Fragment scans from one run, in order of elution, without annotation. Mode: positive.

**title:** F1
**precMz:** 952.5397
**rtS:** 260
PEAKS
	83.969 142
	87.040 173
	89.055 500
	102.064 102
	111.067 105
	117.085 176
	124.075 148
	131.066 102
	133.080 999
	161.119 102
	166.083 102
	168.107 207
	177.107 863
	190.117 126
	199.125 216
	221.111 102
	221.134 200
	230.142 99
	234.141 176
	243.143 170
	252.161 130
	254.135 99
	265.157 314
	309.185 274
	353.205 305
	357.424 142
	529.302 120
	582.338 185
	613.171 99
	658.511 102
	680.205 126
	757.039 105
	783.837 126
	950.043 120
	950.741 157
	951.007 299

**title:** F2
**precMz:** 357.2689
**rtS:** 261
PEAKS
	119.080 149
	147.110 64
	149.129 59
	150.130 77
	161.133 131
	167.068 92
	181.119 87
	188.975 56
	189.163 56
	201.155 90
	203.093 67
	203.177 116
	207.047 64
	216.852 98
	218.047 69
	247.188 72
	255.147 62
	257.217 108
	261.170 103
	272.998 67
	274.181 72
	275.201 72
	297.142 64
	301.146 100
	310.995 69
	312.893 67
	317.365 64
	325.040 72
	338.353 64
	339.219 123
	341.222 59
	344.127 92
	344.164 85
	355.159 74
	355.251 103
	357.267 999

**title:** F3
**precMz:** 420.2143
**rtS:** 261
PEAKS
	84.955 42
	107.076 45
	121.084 40
	129.083 44
	130.062 212
	133.081 82
	148.117 49
	166.084 274
	167.114 55
	178.080 55
	180.094 109
	180.988 44
	187.068 52
	192.070 52
	207.054 49
	207.094 44
	218.088 55
	221.100 55
	236.136 52
	260.920 50
	277.126 47
	281.112 77
	291.160 215
	295.090 59
	295.133 999
	296.134 123
	303.158 77
	304.093 40
	304.158 52
	339.202 55
	359.234 40
	366.101 44
	379.149 50
	406.175 44
	408.103 40
	417.021 44

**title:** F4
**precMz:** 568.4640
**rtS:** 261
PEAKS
	80.051 209
	87.041 148
	89.057 819
	90.061 47
	102.064 460
	107.067 40
	117.087 80
	124.077 477
	131.065 45
	133.081 999
	134.085 55
	144.074 97
	146.089 372
	155.094 214
	164.097 49
	166.085 109
	168.102 161
	175.088 42
	177.107 568
	178.109 50
	188.099 95
	190.115 72
	199.120 130
	210.110 103
	221.131 264
	232.123 58
	243.144 66
	254.137 48
	265.157 59

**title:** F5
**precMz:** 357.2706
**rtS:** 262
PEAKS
	81.069 58
	93.065 61
	95.082 58
	109.099 112
	119.085 90
	124.073 56
	135.113 43
	140.064 43
	147.112 36
	149.127 178
	151.103 50
	175.148 65
	177.130 40
	181.117 50
	193.111 36
	202.164 40
	209.907 49
	231.079 43
	239.134 36
	246.918 52
	247.118 52
	257.219 40
	261.172 81
	262.178 36
	264.803 36
	279.191 40
	286.104 38
	290.951 36
	294.970 40
	299.959 49
	322.247 46
	322.872 40
	326.909 40
	338.188 40
	339.257 84
	357.273 999

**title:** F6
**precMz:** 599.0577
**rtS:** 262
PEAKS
	80.052 154
	87.042 120
	89.057 991
	90.060 60
	102.065 362
	107.068 54
	117.087 138
	124.078 361
	133.083 999
	134.089 53
	143.064 55
	144.073 217
	146.090 321
	155.094 226
	166.085 372
	168.102 142
	175.088 89
	177.107 724
	188.097 228
	190.116 113
	199.092 59
	199.118 141
	207.049 73
	210.111 169
	221.132 294
	232.125 149
	233.064 85
	235.786 80
	254.135 153
	265.153 136
	266.163 51
	276.150 70
	277.088 75
	349.170 60
	437.229 66
	525.269 64

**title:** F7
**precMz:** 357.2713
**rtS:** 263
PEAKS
	85.066 49
	93.068 46
	95.083 41
	99.042 58
	101.055 41
	119.085 41
	133.094 55
	135.119 58
	145.098 52
	147.110 58
	149.127 81
	151.074 41
	161.131 82
	162.107 61
	162.132 41
	167.101 52
	170.058 40
	181.121 78
	195.056 40
	195.135 82
	201.158 104
	203.170 41
	213.155 41
	216.117 43
	245.069 44
	253.193 41
	257.223 67
	261.091 41
	275.195 61
	276.322 46
	301.020 44
	311.903 69
	339.267 60
	355.218 43
	355.279 69
	357.270 999

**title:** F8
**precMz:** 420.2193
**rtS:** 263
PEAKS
	119.084 72
	124.076 64
	130.064 551
	135.115 72
	152.003 62
	153.989 75
	159.113 78
	166.085 266
	180.104 81
	181.089 86
	208.075 64
	231.090 70
	232.107 81
	235.120 110
	243.084 75
	249.129 64
	263.091 86
	277.122 78
	280.121 99
	291.161 311
	292.876 64
	293.861 70
	295.032 102
	295.138 999
	296.138 215
	299.145 81
	303.163 295
	319.125 62
	320.854 72
	329.096 64
	331.204 67
	338.124 75
	343.257 70
	362.975 86
	378.156 70
	385.208 83

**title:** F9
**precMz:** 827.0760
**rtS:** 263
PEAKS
	89.058 999
	102.064 285
	107.069 73
	117.082 145
	124.079 235
	131.069 122
	133.084 873
	134.083 101
	140.935 78
	146.092 417
	152.059 117
	155.093 209
	177.107 744
	199.120 115
	201.104 67
	210.111 100
	219.118 147
	221.136 147
	243.143 216
	250.812 96
	257.816 82
	265.159 341
	309.183 69
	328.198 77
	329.853 88
	398.245 86
	435.667 78
	445.847 69
	532.032 96
	567.842 82
	582.624 71
	631.717 80
	675.041 78
	818.453 71
	824.074 132

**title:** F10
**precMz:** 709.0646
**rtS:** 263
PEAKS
	80.051 92
	87.041 127
	89.058 812
	102.066 148
	111.070 57
	117.090 200
	124.078 265
	131.066 66
	133.083 999
	144.075 161
	146.091 238
	155.096 167
	159.098 104
	164.092 59
	166.088 232
	168.104 112
	174.080 66
	175.095 122
	177.109 596
	178.111 56
	188.101 109
	190.118 121
	199.123 154
	207.782 56
	210.112 148
	212.129 99
	221.133 407
	222.798 57
	232.120 154
	235.789 67
	243.144 111
	251.078 115
	265.158 86
	320.185 70
	336.931 64
	353.199 82

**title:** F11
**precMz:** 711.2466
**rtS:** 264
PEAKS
	80.053 147
	87.040 143
	88.046 53
	89.058 738
	90.061 52
	102.066 144
	117.089 52
	124.079 342
	131.070 53
	133.084 999
	134.087 88
	144.073 123
	146.090 413
	155.095 150
	157.085 48
	166.086 53
	168.103 114
	175.095 124
	177.109 610
	188.102 87
	190.117 183
	199.122 186
	210.112 86
	221.134 169
	232.124 72
	239.144 53
	243.147 93
	265.158 130
	298.171 58
	300.191 57
	613.322 49
	708.069 69
	708.719 86
	708.892 59
	709.050 91
	709.090 53

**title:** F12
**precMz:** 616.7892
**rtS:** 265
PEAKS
	80.053 153
	87.042 166
	89.057 868
	102.065 269
	111.070 64
	113.060 51
	117.089 100
	124.078 477
	131.067 87
	133.083 999
	137.059 51
	144.073 97
	146.091 393
	155.098 100
	166.086 261
	168.101 122
	175.093 111
	177.109 738
	178.114 81
	188.102 102
	190.096 78
	190.115 73
	199.121 112
	210.111 56
	221.134 280
	235.790 57
	237.133 50
	243.141 94
	245.933 72
	246.915 113
	265.160 111
	287.170 55
	415.251 58
	475.988 58
	540.001 63
	558.012 73

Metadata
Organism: Homo sapiens
Mass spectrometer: impact
This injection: time: day 6; extract: ethanol-water (9:1); material: feces; method: C18 reverse phase, ESI positive, Maxis Impact HD; clinical group: healthy
Project: Malawi Legume Study
Accession: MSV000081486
